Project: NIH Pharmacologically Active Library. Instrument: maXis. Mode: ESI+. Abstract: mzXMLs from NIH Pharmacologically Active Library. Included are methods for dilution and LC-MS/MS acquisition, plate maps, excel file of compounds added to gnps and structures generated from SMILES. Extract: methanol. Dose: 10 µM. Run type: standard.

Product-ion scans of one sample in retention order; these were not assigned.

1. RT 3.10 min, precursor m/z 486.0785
126.011:1000
177.031:582
144.016:505
120.044:495
128.017:454
237.050:377
285.170:311
318.353:296
114.017:291
238.025:281
142.009:271
273.027:271
289.059:271
196.997:265
351.041:265
180.127:260
220.067:260
332.027:260

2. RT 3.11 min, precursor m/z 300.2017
99.044:1000
216.129:543
101.024:450
97.940:436
102.093:400
123.113:364
145.047:364
115.041:329
119.047:322
120.061:322
206.097:300
143.066:286
108.094:279
124.120:279
156.106:264
284.183:264
178.951:257
202.105:243

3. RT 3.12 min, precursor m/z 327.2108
327.207:1000
160.075:469
309.194:457
172.074:321
186.090:314
184.072:175
199.088:156
198.090:114
266.148:97
202.091:96
213.101:93
224.104:90
173.083:88
311.203:82
110.097:81
251.119:80
154.066:79
226.118:77

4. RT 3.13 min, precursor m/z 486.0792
126.013:1000
191.045:750
237.055:720
219.042:625
127.014:500
189.027:494
133.043:488
150.017:369
128.006:357
149.039:357
285.044:357
274.077:345
177.027:339
209.046:339
120.928:333
163.022:327
301.006:327
153.023:322

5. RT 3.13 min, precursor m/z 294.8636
159.063:1000
102.091:915
216.126:678
123.117:667
202.106:514
284.166:486
99.045:469
100.047:328
169.101:322
144.097:311
162.071:288
264.994:282
151.038:271
187.930:271
236.992:271
209.935:266
142.000:260
189.081:254

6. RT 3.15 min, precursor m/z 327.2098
160.074:1000
309.194:754
116.108:719
186.095:654
281.165:509
173.081:465
225.113:434
172.075:395
154.069:386
185.086:382
226.122:377
268.176:373
184.072:368
240.127:351
266.152:351
325.190:351
265.124:346
155.073:290

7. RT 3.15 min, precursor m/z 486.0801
126.011:1000
237.051:708
191.042:680
163.047:576
207.037:576
133.039:512
189.025:452
153.017:440
219.042:428
454.049:412
127.050:404
193.060:404
285.026:376
179.023:368
149.032:336
125.007:332
172.014:332
218.016:332

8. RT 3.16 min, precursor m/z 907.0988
454.048:1000
164.015:500
225.035:466
329.005:466
281.121:396
285.028:396
126.010:351
466.387:299
181.019:287
166.029:281
287.030:276
692.063:270
133.050:264
171.037:264
245.035:264
379.675:259
407.886:259
211.024:253

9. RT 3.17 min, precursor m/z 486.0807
163.052:1000
126.010:870
119.059:842
161.035:754
237.046:681
147.052:667
94.068:656
166.029:625
175.048:600
189.033:593
193.057:572
179.042:551
220.047:512
135.053:470
191.043:470
177.029:435
181.041:432
133.036:400

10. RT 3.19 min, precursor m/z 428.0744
106.062:1000
284.186:612
126.010:534
302.978:524
121.072:515
316.077:515
345.244:495
82.019:466
342.841:466
135.050:456
284.163:456
122.005:427
346.136:427
120.045:379
256.848:379
157.040:369
169.005:369
192.022:350

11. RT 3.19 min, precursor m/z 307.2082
116.105:1000
202.106:897
123.115:788
145.050:652
99.044:491
216.122:491
115.037:458
159.060:381
203.107:242
101.041:227
201.882:223
200.152:212
125.069:209
172.009:209
103.890:194
124.121:194
227.138:194
103.938:190

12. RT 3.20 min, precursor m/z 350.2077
202.106:1000
145.046:502
123.119:443
239.095:403
144.073:274
228.128:269
203.109:264
143.094:259
145.107:259
296.921:259
115.035:249
159.063:244
243.135:244
227.129:239
99.049:219
186.940:219
217.123:219
146.065:214

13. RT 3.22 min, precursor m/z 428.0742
126.012:1000
171.032:520
183.059:520
126.050:457
140.054:441
94.066:402
238.008:362
104.050:354
286.180:354
239.087:346
337.047:339
353.358:339
114.034:331
151.004:315
97.009:307
301.204:307
181.074:299
111.879:291

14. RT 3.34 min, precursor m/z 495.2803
495.273:1000
216.125:257
286.948:257
367.714:236
128.956:232
133.061:228
201.054:219
143.090:215
226.887:215
203.029:211
342.856:203
222.905:190
278.136:186
155.012:181
128.868:173
133.990:173
142.026:173
379.931:160

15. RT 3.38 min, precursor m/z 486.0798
126.013:1000
153.023:980
133.039:827
207.040:753
237.047:720
125.002:673
162.036:640
219.041:640
147.056:613
161.033:606
163.050:580
164.017:567
175.050:540
209.015:533
208.041:520
317.058:507
300.047:467
177.030:460

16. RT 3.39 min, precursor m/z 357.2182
159.064:1000
202.100:608
98.892:423
102.093:408
143.094:408
126.055:392
147.053:392
184.167:385
101.019:377
123.116:369
115.039:354
145.049:346
253.896:346
100.889:331
216.125:331
200.113:323
108.005:300
99.040:285

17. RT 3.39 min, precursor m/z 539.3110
449.500:1000
387.072:948
311.209:914
223.107:897
309.943:845
220.123:810
537.388:776
246.998:742
402.019:673
132.988:621
327.923:621
451.045:586
483.008:586
324.218:552
412.752:552
318.921:535
446.917:535
537.261:483

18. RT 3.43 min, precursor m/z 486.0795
126.010:1000
177.027:440
237.046:435
218.011:409
133.039:391
163.048:391
219.036:373
209.016:344
207.039:321
191.045:293
125.007:282
162.035:257
253.025:257
241.039:236
135.057:231
220.035:225
111.020:223
178.033:223

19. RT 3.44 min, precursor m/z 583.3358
267.010:1000
374.866:898
547.407:881
229.086:813
295.014:763
320.273:746
219.047:712
248.013:695
380.781:695
354.892:644
356.090:627
394.954:610
434.059:610
570.429:610
482.098:576
365.119:525
431.376:525
133.985:509

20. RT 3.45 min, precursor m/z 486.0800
126.012:1000
219.038:584
161.035:466
191.043:435
193.018:352
237.051:306
209.012:280
143.018:278
163.049:252
127.019:249
253.993:245
189.027:243
111.016:239
119.059:239
165.061:236
195.032:228
218.017:225
177.027:219

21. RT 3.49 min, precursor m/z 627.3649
166.119:1000
538.434:979
192.989:896
123.936:854
401.800:854
450.830:854
477.412:854
279.066:833
263.943:812
120.989:791
237.050:750
295.103:708
420.867:687
268.959:666
468.108:666
292.957:646
512.021:646
346.392:625

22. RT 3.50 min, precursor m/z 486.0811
126.012:1000
163.052:643
111.020:625
191.045:484
161.034:479
175.049:457
181.043:414
135.055:380
237.047:375
219.035:332
177.028:325
147.054:302
209.031:300
119.060:298
127.018:273
133.042:259
189.033:257
142.007:220

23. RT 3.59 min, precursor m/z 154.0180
98.997:1000
100.010:746
100.999:746
126.012:603
141.034:159

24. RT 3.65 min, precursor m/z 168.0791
158.037:1000
113.035:990
140.046:874
155.061:825
133.042:699
165.038:485
161.019:466
154.071:456
163.037:447
124.018:437
115.046:427
150.896:427

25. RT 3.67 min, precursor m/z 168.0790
158.040:1000
159.039:901
166.054:789
101.109:697
133.042:578
143.906:451
88.063:380
163.022:366
145.028:359
157.028:352
99.090:338
153.935:324
162.020:324
67.046:317
120.041:310
133.084:310
144.035:310
166.076:303

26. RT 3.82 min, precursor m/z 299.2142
184.110:1000
212.141:805
185.115:756
198.124:675
183.096:529
189.014:423
254.191:415
237.838:390
186.242:382
253.107:358
150.134:350
61.959:342
165.077:325
186.120:325
157.090:317
181.085:317
226.158:317
98.983:309

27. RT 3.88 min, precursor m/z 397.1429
220.107:1000
265.105:921
248.105:820
331.094:798
317.075:647
369.104:611
254.087:590
244.077:554
205.084:532
218.100:503
281.058:496
257.109:439
189.072:432
228.809:432
236.071:432
184.145:417
222.057:417
360.127:410

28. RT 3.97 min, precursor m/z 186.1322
183.040:1000
133.045:446
161.019:378
158.042:357
166.049:357
101.949:342
146.038:311
77.896:275
177.079:275
101.106:264
54.903:259
182.041:259
159.037:254
131.032:249
132.997:244
177.052:244
139.036:238
165.038:238

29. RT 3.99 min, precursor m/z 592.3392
120.044:1000
399.966:417
434.520:360
164.068:320
215.085:269
92.042:251
133.084:251
278.090:251
165.074:240
349.078:234
56.921:229
121.046:229
384.940:223
139.875:217
254.925:217
365.982:211
446.529:211
248.951:206

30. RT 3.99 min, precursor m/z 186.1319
158.039:1000
183.039:991
166.046:761
101.108:641
139.041:461
76.101:444
172.043:402
180.143:402
168.078:393
165.015:385
170.096:376
179.060:376
178.047:359
181.024:359
116.971:350
180.065:342
133.045:333
100.953:325

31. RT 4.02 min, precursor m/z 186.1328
116.969:1000
183.037:946
168.079:641
130.009:630
164.155:630
156.061:609
126.968:598
128.983:598
169.020:587
93.990:554
102.995:554
114.042:554
169.075:533
166.045:522
112.000:500
159.039:500
49.009:478
120.017:478

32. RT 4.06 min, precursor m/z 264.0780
237.068:1000
189.047:596
102.086:577
78.980:539
116.999:510
183.047:500
127.896:471
129.024:471
195.078:461
203.148:433
200.025:423
201.150:423
235.063:423
168.070:414
244.063:404
84.997:375
208.039:375
235.035:365

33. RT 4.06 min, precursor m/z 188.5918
183.041:1000
133.042:644
101.107:619
158.038:608
168.073:426
182.034:332
184.038:260
161.018:244
159.045:239
179.059:237
181.029:233
132.035:189
168.026:176
166.049:172
102.105:163
134.052:161
139.036:161
167.060:159

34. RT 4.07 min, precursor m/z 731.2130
413.060:1000
397.067:895
333.130:742
414.052:490
396.058:458
278.091:447
398.071:421
423.068:411
319.796:395
395.044:384
415.058:368
331.114:347
399.063:347
332.096:300
300.072:263
424.062:247
331.208:221
416.055:216

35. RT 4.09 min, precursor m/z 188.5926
133.040:1000
166.051:826
168.073:765
101.106:748
158.041:669
150.029:557
152.038:530
186.051:530
138.060:513
159.056:504
184.054:504
181.018:496
174.123:452
128.909:409
143.963:409
182.016:391
168.023:383
145.028:374

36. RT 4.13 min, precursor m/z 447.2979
447.292:1000
238.038:328
401.433:308
326.214:293
244.957:284
361.201:264
152.952:249
323.230:234
196.860:229
314.865:224
396.198:224
262.951:219
310.932:199
337.201:189
233.068:179
114.948:169
238.991:154
285.151:154

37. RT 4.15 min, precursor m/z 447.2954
447.294:1000
326.019:214
211.076:210
229.023:206
386.164:202
192.906:185
247.117:185
151.074:169
327.217:152
401.213:152
203.997:148
147.094:144
174.062:140
188.921:136
218.941:136
342.989:128
404.165:107
377.186:74

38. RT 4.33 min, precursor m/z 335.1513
278.083:1000
276.065:147
179.055:145
175.915:139
153.953:127
136.111:124
196.107:121
181.079:118
156.086:116
250.055:113
251.081:110
227.133:107
279.093:107
279.106:101
304.109:98
217.046:95
215.036:92
237.056:84

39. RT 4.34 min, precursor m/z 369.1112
312.050:1000
313.046:414
314.039:290
315.053:207
285.032:204
287.018:172
105.853:151
339.070:151
271.012:137
296.027:132
268.997:129
311.367:126
181.036:121
234.800:116
272.021:116
323.186:116
250.061:113
269.010:113

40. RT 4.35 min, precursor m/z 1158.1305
237.109:1000
721.738:266
154.094:261
739.026:255
238.112:245
347.137:217
743.550:217
791.047:217
758.978:212
319.177:207
726.998:207
872.023:207
643.615:201
743.344:201
853.828:201
940.117:201
361.167:190
674.691:185

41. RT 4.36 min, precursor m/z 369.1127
312.050:1000
314.048:257
313.055:198
285.040:180
271.021:149
286.036:122
287.030:101
315.046:91
276.071:90
273.022:88
250.076:83
310.024:78
284.032:72
298.039:70
216.837:61
242.003:56
297.040:55
299.007:54

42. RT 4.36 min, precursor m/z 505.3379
505.335:1000
217.958:163
233.092:128
371.157:116
437.080:111
267.072:99
244.935:97
318.893:95
131.012:92
407.055:92
341.354:90
237.145:87
181.232:85
199.053:85
284.885:83
277.171:80
307.858:78
279.183:76

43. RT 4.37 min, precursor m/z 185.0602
166.049:1000
173.003:547
155.071:537
143.043:526
149.010:516
166.069:516
131.001:474
101.943:463
168.077:453
182.033:400
130.950:389
101.109:379
118.945:368
149.971:347
136.023:305
116.973:253

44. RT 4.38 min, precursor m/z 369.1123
312.050:1000
314.047:275
313.051:174
285.035:123
271.025:109
269.006:86
287.014:60
338.072:60
286.039:53
276.073:52
241.994:50
236.057:40
249.066:39
315.045:39
299.037:38
298.029:37
277.071:36
273.016:36

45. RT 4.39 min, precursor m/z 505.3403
254.906:1000
373.145:845
469.383:811
375.919:776
283.084:741
335.029:741
485.298:741
148.061:724
474.490:724
496.778:673
268.231:655
293.117:655
387.232:655
493.139:655
501.069:655
474.009:638
409.822:621
371.045:604

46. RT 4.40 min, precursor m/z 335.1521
278.093:1000
237.066:376
143.105:312
315.200:301
276.067:277
253.069:272
279.091:272
206.155:260
183.094:249
278.226:237
150.088:225
205.153:225
249.095:220
291.093:220
236.049:214
209.100:202
156.876:197
252.079:185

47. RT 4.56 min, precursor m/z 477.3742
250.176:1000
251.177:269
251.126:172
250.102:160
224.924:145
250.058:138
284.156:128
392.905:126
266.071:116
306.989:114
171.099:111
190.036:111
253.139:107
332.865:107
373.872:104
152.974:102
213.050:102
152.040:99

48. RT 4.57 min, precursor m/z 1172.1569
251.125:1000
943.974:735
180.052:714
205.860:663
251.066:561
252.137:551
604.533:479
753.253:469
468.521:449
356.082:439
957.584:439
1044.561:439
721.241:428
783.965:388
760.613:377
165.064:367
97.867:357
557.771:347

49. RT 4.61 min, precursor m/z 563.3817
563.376:1000
90.991:81
420.921:81
560.864:76
478.161:74
362.042:70
125.060:68
337.102:68
421.162:64
313.986:62
398.039:59
496.766:59
417.152:58
297.114:56
488.047:56
520.396:53
217.233:52
296.908:52

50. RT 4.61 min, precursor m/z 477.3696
250.176:1000
251.181:264
251.126:211
241.988:90
332.074:90
255.109:84
161.099:78
123.025:77
212.235:74
330.147:74
253.133:69
295.107:65
372.239:65
191.119:64
355.873:64
475.328:64
209.086:61
325.208:59

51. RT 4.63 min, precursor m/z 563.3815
563.377:1000
250.179:45
280.341:38
397.928:36
560.039:36
160.882:34
540.959:34
133.984:32
193.000:31
371.836:31
136.897:30
325.215:30
431.187:30
510.721:29
560.169:29
363.092:29
363.285:29
298.894:28

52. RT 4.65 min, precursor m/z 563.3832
250.168:1000
284.177:1000
146.997:931
376.305:913
331.208:896
447.208:896
418.360:879
211.039:862
265.997:862
525.658:862
139.074:828
271.931:828
337.200:828
443.172:811
335.204:759
509.740:759
140.925:741
213.108:741

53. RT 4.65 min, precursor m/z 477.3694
250.178:1000
251.181:109
84.096:95
163.149:95
391.935:95
247.950:91
360.997:86
382.913:81
475.293:80
432.838:76
249.011:75
299.121:73
225.080:71
82.941:68
340.035:68
429.317:66
284.143:63
348.856:63

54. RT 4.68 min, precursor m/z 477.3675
250.176:1000
251.183:449
78.880:185
475.298:166
223.926:145
314.844:145
331.208:135
103.888:132
136.832:132
163.025:126
247.033:114
249.941:114
308.956:114
181.782:111
272.857:105
345.016:102
253.079:95
268.907:92

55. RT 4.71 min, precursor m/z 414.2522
176.106:1000
209.815:407
206.904:363
399.223:333
121.053:296
177.116:296
272.903:296
118.851:274
352.005:274
251.139:267
123.116:259
323.105:259
246.124:215
174.880:207
369.185:200
353.859:193
277.171:104
404.954:81

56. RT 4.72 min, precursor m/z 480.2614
247.189:1000
250.181:867
251.180:844
289.960:844
319.135:844
321.168:844
135.004:822
206.919:800
302.293:778
415.118:778
202.111:755
294.079:755
333.210:755
359.117:755
342.105:711
252.092:689
286.076:689
413.048:666

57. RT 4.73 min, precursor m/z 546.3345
176.106:1000
177.112:455
106.068:286
120.039:236
324.935:223
383.903:195
517.331:195
200.925:191
141.121:182
330.947:182
454.943:168
220.133:164
251.129:164
341.141:164
371.237:159
178.103:150
382.123:150
453.925:150

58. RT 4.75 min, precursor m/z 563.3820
561.352:1000
473.172:956
472.182:926
177.951:809
139.065:765
282.920:750
499.546:750
176.108:691
242.152:691
160.912:647
164.089:647
298.973:647
391.214:632
462.291:632
198.991:618
149.129:603
161.130:603
163.147:603

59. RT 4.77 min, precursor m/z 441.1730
142.938:1000
105.072:467
145.100:380
159.113:296
158.096:223
281.224:217
255.211:214
171.109:203
176.100:194
185.138:180
199.158:171
229.195:165
146.104:156
282.224:148
122.091:139
130.075:139
93.070:133
100.935:133

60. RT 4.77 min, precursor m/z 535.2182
136.922:1000
387.186:750
471.176:744
195.953:638
113.962:592
154.930:553
371.142:480
231.942:428
533.316:401
153.997:368
202.114:368
133.977:355
470.398:355
309.124:349
387.962:342
453.157:322
213.169:316
296.823:316
